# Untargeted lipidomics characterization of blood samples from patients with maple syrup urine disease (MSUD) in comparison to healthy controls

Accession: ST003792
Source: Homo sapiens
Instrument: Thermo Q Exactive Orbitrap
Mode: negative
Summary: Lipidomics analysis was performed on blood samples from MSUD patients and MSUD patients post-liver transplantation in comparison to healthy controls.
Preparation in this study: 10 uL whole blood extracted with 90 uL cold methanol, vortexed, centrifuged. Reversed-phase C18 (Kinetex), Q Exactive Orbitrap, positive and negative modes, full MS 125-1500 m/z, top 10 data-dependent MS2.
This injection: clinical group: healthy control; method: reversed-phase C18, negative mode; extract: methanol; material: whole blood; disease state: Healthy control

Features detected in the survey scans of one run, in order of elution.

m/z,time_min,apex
166.0501,0.60,8.0e3
498.2900,0.61,2.4e4
611.2517,0.61,1.3e4
286.2027,0.61,9.4e3
262.9554,0.61,7.7e3
208.0975,0.62,2.2e4
260.1406,0.62,9.0e3
136.0755,0.62,8.6e3
215.1034,0.62,7.9e3
172.0615,0.62,7.0e3
449.1504,0.62,3.4e4
610.3368,0.62,2.8e4
174.1127,0.62,7.9e3
210.1132,0.62,7.6e3
241.1193,0.63,2.0e4
215.1649,0.63,1.2e4
198.0774,0.63,9.5e3
241.1445,0.63,8.6e3
223.1198,0.63,8.3e3
281.2404,0.63,7.1e3
152.0706,0.64,1.9e4
298.9319,0.64,1.1e4
221.1213,0.64,8.2e3
214.1890,0.64,7.6e3
270.1360,0.64,6.9e3
278.1512,0.64,6.9e3
448.3073,0.66,1.1e5
312.2265,0.66,4.7e4
239.1652,0.66,1.3e4
141.0212,0.66,8.4e3
633.1268,0.66,7.3e3
159.0139,0.67,1.5e4
187.0717,0.67,9.5e3
309.2803,0.67,7.7e3
307.0803,0.67,7.3e3
156.0557,0.67,9.9e3
299.2594,0.67,8.7e3
253.1559,0.67,6.9e3
146.0812,0.68,1.8e4
724.1848,0.68,1.3e4
217.0391,0.68,8.3e3
168.0657,0.69,1.4e4
197.0817,0.69,6.8e3
228.1603,0.69,1.1e4
481.2810,0.69,8.3e3
144.0484,0.69,7.9e3
159.0765,0.69,7.0e3
271.1193,0.69,6.0e3
164.8945,0.70,1.2e4
317.9769,0.70,9.0e3
195.1384,0.71,2.3e4
195.0769,0.71,1.8e4
156.0768,0.71,1.1e4
193.1228,0.71,1.1e4
191.1012,0.71,8.9e3
208.9498,0.71,8.5e3
303.1461,0.71,7.0e3
143.9903,0.71,6.7e3
209.0927,0.71,2.1e4
152.0454,0.71,1.4e4
200.0929,0.71,1.0e4
167.1181,0.71,9.9e3
277.1671,0.71,9.7e3
278.1512,0.71,9.6e3
341.1093,0.71,7.7e3
254.1510,0.72,9.4e3
141.0214,0.72,7.1e3
227.1399,0.73,1.3e4
262.9553,0.73,8.8e3
267.1717,0.73,8.3e3
219.1137,0.73,6.7e3
239.2015,0.73,6.6e3
195.1133,0.74,3.4e4
224.1403,0.74,3.0e4
498.2899,0.74,2.8e4
138.0660,0.74,2.6e4
231.1347,0.74,2.6e4
168.1021,0.74,2.0e4
247.1200,0.74,1.8e4
170.0814,0.74,1.7e4
171.1130,0.74,1.7e4
156.1020,0.74,1.5e4
249.0777,0.74,1.5e4
296.1618,0.74,1.3e4
233.1406,0.74,7.9e3
230.1396,0.75,6.4e4
140.0705,0.75,6.1e4
194.0929,0.75,4.1e4
126.0548,0.75,3.5e4
185.0924,0.75,1.9e4
284.1617,0.75,1.3e4
230.1043,0.75,1.1e4
196.0973,0.75,8.0e3
243.1601,0.75,7.0e3
498.1711,0.75,2.7e4
162.8925,0.75,2.7e4
177.0661,0.75,1.8e4
282.1462,0.75,8.7e3
182.1179,0.75,8.5e3
174.9332,0.75,7.9e3
